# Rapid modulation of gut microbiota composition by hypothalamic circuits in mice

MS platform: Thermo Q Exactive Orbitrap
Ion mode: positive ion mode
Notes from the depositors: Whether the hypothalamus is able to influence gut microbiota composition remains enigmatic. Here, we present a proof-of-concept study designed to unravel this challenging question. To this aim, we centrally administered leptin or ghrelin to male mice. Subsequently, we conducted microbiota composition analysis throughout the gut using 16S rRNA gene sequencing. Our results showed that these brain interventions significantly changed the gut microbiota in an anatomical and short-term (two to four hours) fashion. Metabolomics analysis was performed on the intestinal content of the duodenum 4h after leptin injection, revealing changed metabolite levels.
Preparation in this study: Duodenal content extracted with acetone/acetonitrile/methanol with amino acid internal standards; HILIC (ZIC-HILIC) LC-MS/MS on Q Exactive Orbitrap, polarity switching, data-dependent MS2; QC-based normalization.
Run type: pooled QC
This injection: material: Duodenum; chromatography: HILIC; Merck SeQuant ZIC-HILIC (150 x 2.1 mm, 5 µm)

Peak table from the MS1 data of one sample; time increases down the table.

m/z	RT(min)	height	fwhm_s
574.3166	9.14	8.5e5	10
179.0404	9.14	6.7e5	13
518.3235	9.14	6.6e5	13
83.0580	9.14	6.0e5	42
177.0434	9.14	6.0e5	16
60.0447	9.14	5.0e5	75
83.0405	9.14	3.0e5	23
715.0633	9.14	2.1e5	20
276.1340	9.14	1.8e5	16
186.9300	9.14	3.3e4	29
155.0686	9.19	9.9e5	13
104.0528	9.19	8.6e5	13
151.0579	9.19	6.5e5	10
114.0913	9.19	6.2e5	10
102.0549	9.19	4.9e5	13
312.1914	9.19	3.3e5	13
350.1738	9.19	3.2e5	10
168.0654	9.19	3.0e5	10
130.0499	9.19	2.4e5	13
512.3080	9.19	1.8e5	13
173.1002	9.19	1.6e5	20
147.0765	9.19	1.6e5	16
433.2654	9.19	1.5e5	16
114.0549	9.19	1.4e5	16
156.0773	9.19	1.3e5	45
145.0971	9.19	1.2e5	20
560.3085	9.19	1.1e5	16
84.0443	9.19	7.6e4	13
822.4004	9.19	7.4e4	13
124.0757	9.19	6.3e4	49
85.0606	9.19	5.7e4	33
95.0635	9.19	5.5e4	29
83.0735	9.19	4.5e4	45
135.0791	9.19	3.1e4	20
95.0354	9.19	2.4e4	23
274.1758	9.25	7.7e5	13
286.1758	9.25	5.3e5	16
130.1087	9.25	2.3e5	36
344.1635	9.25	2.0e5	13
313.1215	9.25	1.6e5	16
371.2284	9.25	1.5e5	19
358.1969	9.25	1.1e5	13
502.2868	9.25	1.1e5	13
127.0726	9.25	8.5e4	23
579.3501	9.25	7.7e4	23
83.0695	9.25	7.0e4	33
431.2493	9.25	5.9e4	29
393.2127	9.25	5.4e4	20
175.1440	9.25	5.1e4	29
270.1332	9.25	5.1e4	39
155.1178	9.25	4.6e4	36
155.0814	9.25	3.3e4	19
126.0913	9.30	7.6e5	13
198.0971	9.30	3.4e5	13
72.0808	9.30	1.5e5	20
281.1492	9.35	9.1e5	10
318.1478	9.35	3.7e5	13
61.0399	9.35	3.2e5	58
74.0600	9.35	3.2e5	55
297.1441	9.35	2.9e5	23
470.3334	9.35	2.1e5	13
132.0768	9.35	1.7e5	45
401.2389	9.35	1.5e5	32
352.1862	9.35	1.2e5	16
213.9827	9.35	1.1e5	68
363.1689	9.35	1.1e5	29
461.2599	9.35	1.0e5	26
513.3044	9.35	6.9e4	29
122.0712	9.35	5.9e4	32
181.9882	9.35	5.8e4	42
194.0481	9.35	5.1e4	13
95.0240	9.35	4.5e4	26
105.9535	9.35	3.5e4	13
102.0913	9.41	9.0e5	26
167.0484	9.41	8.2e5	10
217.1545	9.41	6.6e5	10
304.1862	9.41	3.7e5	45
407.2287	9.41	1.0e5	26
140.0818	9.41	9.5e4	32
121.0990	9.41	7.1e4	16
120.0655	9.46	9.2e5	16
138.0743	9.46	8.2e5	10
434.2063	9.46	3.5e5	10
477.2817	9.46	3.0e5	13
87.0440	9.46	2.6e5	16
120.0976	9.46	1.3e5	13
442.2653	9.46	6.8e4	13
158.1539	9.46	3.6e4	29
377.1845	9.52	5.6e5	10
202.1185	9.52	5.2e5	32
144.0655	9.52	4.6e5	13
215.1388	9.52	4.5e5	29
128.0817	9.52	3.1e5	19
373.2442	9.52	2.5e5	16
423.2595	9.52	2.3e5	26
397.2441	9.52	1.9e5	23
234.1529	9.52	1.6e5	19
417.2338	9.52	1.3e5	32
184.9855	9.52	1.3e5	45
128.1070	9.52	1.2e5	52
346.1969	9.52	1.2e5	13
599.3895	9.52	1.2e5	26
256.1751	9.52	6.5e4	49
96.0443	9.52	5.8e4	65
174.1124	9.52	5.7e4	32
159.1239	9.52	4.3e4	23
239.1488	9.52	4.3e4	39
142.0498	9.52	3.5e4	16
215.9796	9.52	3.3e4	36
94.0525	9.57	6.2e5	235
145.1335	9.57	5.6e5	26
295.1284	9.57	5.5e5	13
136.0968	9.57	4.8e5	13
456.2811	9.57	4.2e5	13
88.0393	9.57	4.0e5	84
330.2020	9.57	1.8e5	32
344.2273	9.57	1.4e5	110
300.2015	9.57	1.3e5	32
460.2763	9.57	1.3e5	26
88.0506	9.57	1.1e5	23
543.3132	9.57	9.8e4	19
190.1073	9.57	9.7e4	23
172.9562	9.57	9.5e4	71
338.1701	9.57	8.9e4	26
423.2228	9.57	8.1e4	19
81.0252	9.57	7.1e4	219
160.0967	9.57	5.7e4	45
81.0491	9.57	3.9e4	32
106.0685	9.57	3.5e4	29
165.0771	9.57	3.1e4	42
67.0418	9.62	6.4e5	35
387.2233	9.62	6.4e5	16
129.1022	9.62	3.3e5	16
136.0426	9.62	3.0e5	16
247.1285	9.62	3.0e5	23
357.2128	9.62	3.0e5	39
159.1127	9.62	2.2e5	19
143.0815	9.62	1.5e5	45
462.2360	9.62	1.5e5	19
446.2603	9.62	1.4e5	39
318.1656	9.62	1.4e5	16
432.2797	9.62	1.3e5	116
96.0807	9.62	1.2e5	19
396.2234	9.62	9.7e4	19
142.0862	9.62	9.3e4	10
447.2236	9.62	9.0e4	26
125.0708	9.62	8.6e4	45
125.1071	9.62	8.1e4	45
151.0964	9.62	8.0e4	49
141.9582	9.62	7.9e4	39
382.1963	9.62	6.9e4	26
613.3542	9.62	6.6e4	16
322.1423	9.62	6.0e4	26
521.5115	9.62	5.6e4	58
155.1291	9.62	5.3e4	23
173.0921	9.62	5.1e4	29
98.0600	9.62	4.8e4	62
180.1018	9.62	3.9e4	29
83.0577	9.68	6.0e5	23
118.0789	9.68	2.2e5	13
416.2497	9.68	1.4e5	23
115.0866	9.68	1.4e5	42
131.1179	9.68	9.0e4	16
138.9952	9.68	6.6e4	42
178.1226	9.68	6.2e4	52
488.2698	9.68	4.9e4	36
110.0599	9.68	4.6e4	45
359.2285	9.73	6.4e5	13
613.2821	9.73	4.6e5	13
272.1601	9.73	4.2e5	13
376.1860	9.73	3.1e5	23
132.0971	9.73	3.1e5	32
472.2763	9.73	3.0e5	19
132.1071	9.73	3.0e5	23
130.0611	9.73	2.4e5	32
130.1087	9.73	1.8e5	61
520.2763	9.73	1.6e5	16
388.2536	9.73	1.6e5	110
187.1077	9.73	1.2e5	49
173.1283	9.73	1.1e5	23
431.2497	9.73	1.0e5	13
476.3058	9.73	9.6e4	78
415.2657	9.73	8.8e4	13
141.1023	9.73	8.5e4	52
179.0636	9.73	8.2e4	78
96.0573	9.73	7.1e4	118
108.0574	9.73	5.2e4	65
186.9809	9.73	4.9e4	39
174.9533	9.73	3.8e4	39
182.9850	9.78	9.8e5	67
86.0963	9.78	9.5e5	13
76.0757	9.78	6.5e5	13
148.0603	9.78	5.0e5	13
122.0269	9.78	4.6e5	16
139.0501	9.78	4.1e5	19
348.1585	9.78	1.9e5	13
399.2708	9.78	1.7e5	16
361.2076	9.78	1.7e5	16
488.2497	9.78	1.5e5	23
458.2607	9.78	1.5e5	13
224.0115	9.78	1.1e5	71
130.0498	9.78	9.3e4	26
127.0865	9.78	9.1e4	52
129.0658	9.78	8.2e4	36
142.1105	9.78	8.0e4	39
172.1331	9.78	7.0e4	51
441.2160	9.78	6.6e4	23
81.0641	9.78	6.3e4	81
492.2449	9.78	5.5e4	23
82.0481	9.84	9.8e5	91
261.1442	9.84	7.2e5	13
245.1605	9.84	6.7e5	13
76.0393	9.84	5.5e5	39
162.1123	9.84	5.3e5	13
116.0818	9.84	4.5e5	16
331.1970	9.84	3.8e5	23
332.1810	9.84	2.9e5	32
142.1225	9.84	2.7e5	13
343.1972	9.84	2.7e5	16
334.1966	9.84	2.4e5	13
447.2443	9.84	2.2e5	13
292.1321	9.84	1.8e5	19
197.0007	9.84	1.6e5	67
195.1227	9.84	1.5e5	99
132.0655	9.84	1.0e5	13
121.0396	9.84	9.4e4	32
531.3113	9.84	9.0e4	35
206.1173	9.84	8.4e4	38
180.0866	9.84	5.0e4	26
290.1705	9.89	7.6e5	16
191.1048	9.89	6.7e5	10
121.0647	9.89	4.8e5	13
324.1550	9.89	3.7e5	23
317.1815	9.89	3.0e5	19
168.0654	9.89	2.3e5	10
531.2773	9.89	1.9e5	13
132.0795	9.89	1.5e5	19
430.2656	9.89	1.3e5	23
144.0806	9.89	1.2e5	23
126.0549	9.89	1.0e5	29
115.0633	9.89	8.8e4	29
83.0665	9.89	8.4e4	32
150.0761	9.89	8.1e4	26
129.1046	9.89	8.0e4	26
409.2437	9.89	7.8e4	26
87.0552	9.89	7.7e4	45
228.1956	9.89	6.0e4	52
95.0563	9.89	5.4e4	72
356.3517	9.89	4.8e4	68
67.0418	9.95	6.5e5	32
79.9897	9.95	4.9e5	61
118.0651	9.95	3.4e5	13
152.0705	9.95	3.2e5	25
60.0810	9.95	1.9e5	80
79.0291	10.00	6.3e5	16
118.0968	10.00	2.6e5	25
156.0421	10.05	5.6e5	16
231.1449	10.05	3.9e5	16
258.1922	10.05	3.0e5	13
111.0553	10.05	2.1e5	93
780.2559	10.05	1.1e5	13
192.1016	10.05	9.7e4	32
118.0956	10.11	3.6e5	13
168.1230	10.11	1.0e5	96
145.1083	10.16	5.0e5	16
245.1605	10.16	4.2e5	19
317.1815	10.16	3.6e5	9
117.1025	10.16	2.7e5	19
110.0202	10.16	1.7e5	19
150.1125	10.16	1.2e5	19
473.2703	10.16	8.0e4	9
68.0496	10.16	7.2e4	131
177.1345	10.21	6.0e5	13
76.0393	10.21	5.3e5	22
262.1282	10.21	4.4e5	16
166.1023	10.21	1.7e5	13
212.0951	10.21	1.6e5	61
102.0662	10.21	1.3e5	81
126.0547	10.21	1.2e5	10
347.1922	10.21	7.7e4	19
145.9853	10.21	6.4e4	61
179.0635	10.21	3.8e4	19
116.0663	10.26	5.9e5	13
246.1446	10.26	2.7e5	13
196.0968	10.26	1.8e5	13
124.0757	10.26	4.9e4	22
141.0658	10.32	9.5e5	19
115.0866	10.32	4.8e5	13
104.0735	10.32	2.4e5	10
334.1394	10.32	2.3e5	16
247.1286	10.32	1.6e5	13
81.0472	10.32	1.6e5	38
515.2817	10.32	1.3e5	26
387.2236	10.32	1.1e5	16
318.1654	10.32	9.6e4	25
391.2182	10.32	6.8e4	19
136.0870	10.32	6.1e4	16
387.2595	10.32	5.5e4	19
204.1229	10.37	9.5e5	13
128.0705	10.37	6.6e5	19
104.0742	10.37	3.2e5	13
146.0923	10.37	1.6e5	13
116.1069	10.37	1.0e5	32
142.0861	10.37	1.0e5	29
142.1224	10.37	9.9e4	16
533.3252	10.37	9.8e4	26
121.0841	10.37	9.3e4	93
138.1157	10.37	7.7e4	61
92.0368	10.37	6.7e4	183
80.9479	10.37	5.6e4	13
454.2650	10.37	5.1e4	16
212.1491	10.37	4.6e4	19
316.1859	10.37	4.5e4	19
92.1102	10.37	4.4e4	22
66.0340	10.42	3.0e5	157
106.0863	10.42	2.3e5	19
320.1812	10.42	1.4e5	32
107.9668	10.42	1.1e5	25
373.2076	10.42	1.1e5	16
142.1105	10.42	9.8e4	38
129.1046	10.42	7.8e4	93
156.1018	10.42	7.6e4	13
81.0410	10.42	7.3e4	16
405.2336	10.42	7.0e4	16
111.0441	10.42	6.6e4	54
107.0603	10.42	6.0e4	57
488.2510	10.42	5.9e4	16
178.1226	10.42	4.8e4	13
356.3515	10.42	4.5e4	19
759.5695	10.42	4.3e4	16
95.0240	10.42	4.2e4	22
130.0498	10.42	3.9e4	54
122.0270	10.48	7.9e5	13
219.0796	10.48	5.5e5	10
127.0502	10.48	4.6e5	16
357.2491	10.48	4.4e5	13
390.0757	10.48	3.2e5	13
134.0812	10.48	1.4e5	29
616.3281	10.48	7.6e4	19
109.0716	10.48	5.1e4	61
162.1692	10.53	7.8e5	19
86.0235	10.53	6.6e4	35
152.0649	10.53	6.0e4	45
83.0577	10.58	5.9e5	19
60.0809	10.58	1.8e5	13
331.1970	10.58	9.1e4	22
432.2448	10.58	6.7e4	9
389.2029	10.58	6.5e4	16
97.0634	10.58	6.1e4	57
116.0818	10.58	5.8e4	112
153.0658	10.58	5.1e4	54
184.0942	10.63	7.9e5	16
103.0390	10.63	6.7e5	16
303.1659	10.63	6.2e5	16
253.1180	10.63	4.9e5	22
260.1601	10.63	4.6e5	16
144.0654	10.63	2.9e5	19
276.1551	10.63	2.3e5	19
164.0918	10.63	2.2e5	61
184.9855	10.63	1.8e5	19
180.0867	10.63	1.6e5	41
101.0709	10.63	1.6e5	19
117.1022	10.63	1.4e5	12
106.0499	10.63	1.4e5	80
284.1602	10.63	1.2e5	19
142.1227	10.63	1.2e5	22
150.0762	10.63	1.2e5	22
125.1073	10.63	9.2e4	29
143.1180	10.63	8.2e4	35
102.1277	10.63	7.6e4	22
205.0968	10.63	7.1e4	51
155.1178	10.63	7.0e4	115
139.0865	10.63	6.9e4	54
90.9766	10.63	6.4e4	19
103.9552	10.63	6.4e4	73
155.0815	10.63	6.2e4	32
79.0428	10.63	3.3e4	32
67.0418	10.69	7.4e5	32
79.0291	10.69	7.4e5	35
108.0682	10.69	6.6e5	433
88.0757	10.69	6.4e5	106
176.1134	10.69	5.1e5	138
243.1826	10.69	3.2e5	13
83.0803	10.69	2.7e5	19
148.0971	10.69	2.5e5	16
88.1120	10.69	2.3e5	35
157.1087	10.69	1.6e5	28
176.1281	10.69	1.4e5	13
103.0866	10.69	1.4e5	35
80.9927	10.69	1.1e5	32
148.0603	10.69	8.3e4	38
521.5116	10.69	8.1e4	57
228.1956	10.69	6.3e4	32
348.1759	10.69	5.5e4	35
139.9147	10.74	1.5e5	13
95.0635	10.74	5.8e4	35
62.0590	10.79	1.3e5	13
108.0575	10.79	6.1e4	231
542.7313	10.85	3.2e5	13
106.9505	10.85	1.7e5	19
